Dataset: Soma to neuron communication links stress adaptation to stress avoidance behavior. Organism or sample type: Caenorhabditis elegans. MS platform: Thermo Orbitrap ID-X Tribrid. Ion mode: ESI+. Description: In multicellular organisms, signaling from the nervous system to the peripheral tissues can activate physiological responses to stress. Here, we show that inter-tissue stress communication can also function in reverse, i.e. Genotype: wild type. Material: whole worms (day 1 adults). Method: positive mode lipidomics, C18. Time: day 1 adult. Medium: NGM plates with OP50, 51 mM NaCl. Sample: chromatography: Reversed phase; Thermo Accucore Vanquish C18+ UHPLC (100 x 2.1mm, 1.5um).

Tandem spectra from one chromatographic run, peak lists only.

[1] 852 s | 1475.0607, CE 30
strong (>30%): 184.073
medium (5-30%): 341.307 577.516 605.115 607.802 879.471 1468.380

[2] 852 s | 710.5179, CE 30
strong (>30%): 496.268 497.271 498.274 552.329 553.335 554.339 609.396 610.399 666.460
medium (5-30%): 413.425 440.206 441.211 495.267 575.879 608.396 665.461

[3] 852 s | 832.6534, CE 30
strong (>30%): 129.098 184.074 490.578 704.401 814.383

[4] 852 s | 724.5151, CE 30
strong (>30%): 495.265 496.271 551.333 552.334 553.336 609.397 665.462
medium (5-30%): 118.121

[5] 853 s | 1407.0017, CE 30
strong (>30%): 603.534 604.538
medium (5-30%): 300.013 502.869 595.600 836.259

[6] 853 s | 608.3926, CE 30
strong (>30%): 440.206 495.266 496.269 552.331
medium (5-30%): 383.140 384.144 439.203 551.328
weak (<5%): 497.272 608.394

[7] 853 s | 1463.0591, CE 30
strong (>30%): 184.073
medium (5-30%): 780.970 792.248

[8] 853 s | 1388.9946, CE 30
strong (>30%): 335.258
medium (5-30%): 294.318 307.300 392.293 476.169 585.523

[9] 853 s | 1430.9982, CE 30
strong (>30%): 341.304 627.535 628.539
medium (5-30%): 203.179 342.309
weak (<5%): 184.074 208.997 267.270 332.109 341.349 383.889 452.409 516.009 624.580

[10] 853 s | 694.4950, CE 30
strong (>30%): 495.265 551.329 607.389
medium (5-30%): 439.207 506.618 537.318 552.326 663.458

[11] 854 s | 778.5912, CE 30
strong (>30%): 184.073
medium (5-30%): 116.143 185.077 186.078
weak (<5%): 86.096 116.107 125.000

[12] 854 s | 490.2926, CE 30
strong (>30%): 72.044
medium (5-30%): 54.176 68.328 74.552 157.858 293.190

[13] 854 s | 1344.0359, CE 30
strong (>30%): 495.266 496.269 551.328 552.332 607.391 608.394 663.454 664.457
medium (5-30%): 439.202 609.396
weak (<5%): 440.207 553.335 665.462

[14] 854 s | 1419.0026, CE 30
strong (>30%): 615.535
medium (5-30%): 229.185 612.545 613.547 755.936

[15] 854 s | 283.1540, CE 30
strong (>30%): 62.666 87.371 111.331 189.819

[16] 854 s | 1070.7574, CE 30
strong (>30%): 142.113 515.138 607.388 867.670

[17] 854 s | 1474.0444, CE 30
strong (>30%): 151.988 184.073 195.848 204.828 397.653 565.515 627.537

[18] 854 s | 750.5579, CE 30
strong (>30%): 88.112

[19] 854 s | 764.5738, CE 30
strong (>30%): 102.128

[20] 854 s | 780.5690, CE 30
strong (>30%): 118.122
weak (<5%): 86.096 184.073

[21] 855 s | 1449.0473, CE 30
strong (>30%): 184.073
medium (5-30%): 168.035 284.805 587.329 786.599

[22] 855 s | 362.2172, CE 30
strong (>30%): 91.889 161.019 230.755 299.006

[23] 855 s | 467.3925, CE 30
strong (>30%): 67.906 67.912 97.671 117.482 137.640

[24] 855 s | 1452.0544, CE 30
strong (>30%): 184.073 877.199 1246.893

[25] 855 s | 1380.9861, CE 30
strong (>30%): 577.520
medium (5-30%): 196.093

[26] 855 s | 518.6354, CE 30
strong (>30%): 66.918 82.396 220.166 404.423

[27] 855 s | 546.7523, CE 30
strong (>30%): 84.267 318.189

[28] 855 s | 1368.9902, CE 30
strong (>30%): 495.264 551.328 607.390 663.454
medium (5-30%): 156.015 400.390 439.201 484.094 552.334 565.518 608.408 658.154 664.452 1080.794

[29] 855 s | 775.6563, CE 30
strong (>30%): 184.073
weak (<5%): 86.096

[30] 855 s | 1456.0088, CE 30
strong (>30%): 155.916 233.031 388.984 575.429

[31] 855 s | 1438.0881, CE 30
strong (>30%): 184.073
medium (5-30%): 242.080 377.774 514.660 997.980 1214.867

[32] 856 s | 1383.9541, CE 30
strong (>30%): 495.265 551.331 607.392 663.460
medium (5-30%): 147.889 377.673 971.424 1041.542

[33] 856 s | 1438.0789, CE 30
strong (>30%): 184.073
medium (5-30%): 198.000 481.590 570.457 849.002 1323.269
weak (<5%): 173.965

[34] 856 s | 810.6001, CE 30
strong (>30%): 184.073 641.552
medium (5-30%): 121.101 170.057 185.077 642.557
weak (<5%): 86.096 164.102 415.279 436.140 627.528

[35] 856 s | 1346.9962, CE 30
strong (>30%): 685.435
medium (5-30%): 495.267 496.270 497.273 552.331 553.334 608.396 609.396 610.398 664.455 665.463 666.467
weak (<5%): 498.277 551.329 554.334 555.340 607.393 611.402 663.451

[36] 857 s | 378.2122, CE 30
strong (>30%): 75.300 87.897 93.271 99.044 129.212 161.442

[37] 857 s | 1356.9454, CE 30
strong (>30%): 348.765 551.328 607.391 654.433 663.459

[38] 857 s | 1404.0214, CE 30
strong (>30%): 340.323 437.735 570.548
medium (5-30%): 287.173 305.122

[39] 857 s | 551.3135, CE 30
strong (>30%): 439.203 495.265
medium (5-30%): 327.078 383.141 496.268
weak (<5%): 440.206

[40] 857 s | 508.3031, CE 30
strong (>30%): 58.091 65.171 97.629 105.302 134.247 139.915 143.541 159.454 167.684 354.401
